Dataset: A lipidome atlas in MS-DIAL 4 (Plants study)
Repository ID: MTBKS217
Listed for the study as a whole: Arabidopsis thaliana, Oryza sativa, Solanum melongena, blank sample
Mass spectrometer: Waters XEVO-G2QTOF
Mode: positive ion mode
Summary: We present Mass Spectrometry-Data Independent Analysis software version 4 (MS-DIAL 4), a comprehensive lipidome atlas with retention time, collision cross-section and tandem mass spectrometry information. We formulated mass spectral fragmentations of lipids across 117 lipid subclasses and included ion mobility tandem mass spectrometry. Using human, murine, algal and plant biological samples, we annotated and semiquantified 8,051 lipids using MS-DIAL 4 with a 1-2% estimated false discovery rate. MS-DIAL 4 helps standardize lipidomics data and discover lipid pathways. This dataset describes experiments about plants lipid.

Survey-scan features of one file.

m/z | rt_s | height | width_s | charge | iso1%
279.158 | 109 | 1.2e3 | 5 | - | -
327.254 | 109 | 5.6e2 | 4 | - | -
836.454 | 109 | 2.5e3 | 4 | - | -
836.858 | 109 | 1.5e3 | 4 | - | -
839.451 | 109 | 1.0e3 | 4 | - | -
837.067 | 109 | 9.6e2 | 4 | - | -
534.357 | 109 | 8.0e2 | 3 | - | -
468.387 | 109 | 5.1e2 | 5 | - | -
597.388 | 109 | 4.5e2 | 4 | - | -
545.353 | 109 | 4.2e2 | 5 | - | -
1050.091 | 109 | 4.2e2 | 5 | - | -
1398.749 | 109 | 4.0e2 | 6 | - | -
398.289 | 110 | 2.7e3 | 4 | 1 | 39
836.264 | 110 | 2.3e3 | 4 | - | -
1048.322 | 110 | 1.8e3 | 4 | - | -
1392.757 | 110 | 1.3e3 | 5 | 3 | 265
839.254 | 110 | 1.0e3 | 5 | - | -
1398.433 | 110 | 9.0e2 | 5 | - | -
534.367 | 110 | 8.5e2 | 6 | - | -
839.652 | 110 | 7.5e2 | 3 | - | -
391.286 | 110 | 7.3e2 | 9 | - | -
1059.055 | 110 | 3.9e2 | 4 | - | -
275.261 | 110 | 3.7e2 | 4 | - | -
111.092 | 110 | 3.0e2 | 5 | - | -
287.222 | 110 | 2.9e2 | 6 | - | -
1398.092 | 110 | 9.6e2 | 4 | - | -
1394.754 | 110 | 6.6e2 | 5 | - | -
1051.313 | 110 | 2.9e2 | 3 | - | -
792.498 | 111 | 9.7e2 | 4 | - | -
811.507 | 111 | 4.0e2 | 7 | - | -
663.371 | 111 | 2.9e2 | 5 | - | -
810.489 | 112 | 7.3e2 | 6 | - | -
759.465 | 112 | 6.6e2 | 5 | - | -
616.415 | 112 | 6.2e2 | 22 | - | -
795.499 | 112 | 5.6e2 | 6 | - | -
614.238 | 113 | 1.9e3 | 5 | - | -
801.478 | 113 | 1.9e3 | 3 | - | -
619.426 | 113 | 1.5e3 | 4 | 1 | 56
615.404 | 113 | 1.2e3 | 5 | - | -
181.122 | 113 | 9.7e2 | 12 | - | -
597.400 | 113 | 6.1e2 | 4 | - | -
167.107 | 113 | 4.4e2 | 4 | - | -
599.400 | 113 | 4.3e2 | 4 | - | -
151.095 | 113 | 3.8e2 | 6 | - | -
745.487 | 113 | 3.0e2 | 4 | - | -
796.516 | 113 | 1.8e3 | 4 | - | -
522.356 | 113 | 1.3e3 | 3 | - | -
812.502 | 113 | 1.3e3 | 2 | - | -
633.414 | 113 | 1.1e3 | 6 | - | -
581.416 | 113 | 1.1e3 | 4 | - | -
813.524 | 113 | 7.9e2 | 3 | - | -
615.391 | 113 | 6.6e2 | 6 | - | -
743.454 | 113 | 5.5e2 | 3 | - | -
1049.084 | 114 | 1.1e3 | 6 | - | -
616.401 | 114 | 1.0e3 | 6 | - | -
268.231 | 114 | 8.1e2 | 2 | - | -
199.174 | 114 | 6.3e2 | 4 | - | -
228.196 | 114 | 5.8e2 | 9 | - | -
760.462 | 114 | 4.6e2 | 4 | - | -
454.286 | 114 | 1.5e3 | 3 | - | -
305.121 | 114 | 1.2e3 | 4 | - | -
277.289 | 114 | 1.0e3 | 3 | - | -
744.473 | 114 | 8.0e2 | 3 | - | -
139.044 | 114 | 5.3e2 | 3 | - | -
281.248 | 114 | 4.9e2 | 10 | - | -
1264.187 | 114 | 4.8e2 | 8 | - | -
603.431 | 114 | 4.5e2 | 8 | - | -
650.435 | 114 | 4.2e2 | 7 | - | -
111.117 | 114 | 3.6e2 | 4 | - | -
833.255 | 115 | 2.8e3 | 3 | - | -
1387.424 | 115 | 2.7e3 | 5 | 3 | 254
833.461 | 115 | 1.8e3 | 5 | - | -
833.058 | 115 | 1.5e3 | 3 | - | -
188.958 | 115 | 1.3e3 | 90 | - | -
1046.578 | 115 | 8.7e2 | 5 | - | -
279.163 | 115 | 5.3e2 | 10 | - | -
1011.752 | 115 | 3.9e2 | 10 | - | -
599.418 | 115 | 3.3e2 | 5 | - | -
836.254 | 116 | 1.9e3 | 6 | - | -
1392.761 | 116 | 1.7e3 | 6 | - | -
832.861 | 116 | 9.4e2 | 5 | - | -
835.864 | 116 | 8.4e2 | 4 | - | -
1011.544 | 116 | 5.9e2 | 9 | - | -
1008.136 | 116 | 4.8e2 | 8 | - | -
1393.109 | 117 | 1.7e3 | 4 | - | -
833.664 | 117 | 1.1e3 | 6 | - | -
111.091 | 117 | 6.4e2 | 6 | - | -
187.126 | 117 | 4.4e2 | 10 | - | -
1011.135 | 117 | 3.4e2 | 6 | - | -
359.275 | 118 | 2.7e3 | 6 | 1 | 14
702.463 | 118 | 1.5e3 | 7 | - | -
149.931 | 118 | 1.3e3 | 25 | - | -
617.420 | 118 | 6.8e2 | 12 | - | -
182.987 | 118 | 4.4e2 | 13 | - | -
787.512 | 118 | 3.9e2 | 8 | - | -
629.464 | 118 | 3.0e2 | 13 | - | -
461.163 | 120 | 1.1e3 | 5 | - | -
391.282 | 120 | 7.4e2 | 10 | - | -
171.134 | 120 | 4.9e2 | 8 | - | -
199.175 | 120 | 4.1e2 | 11 | - | -
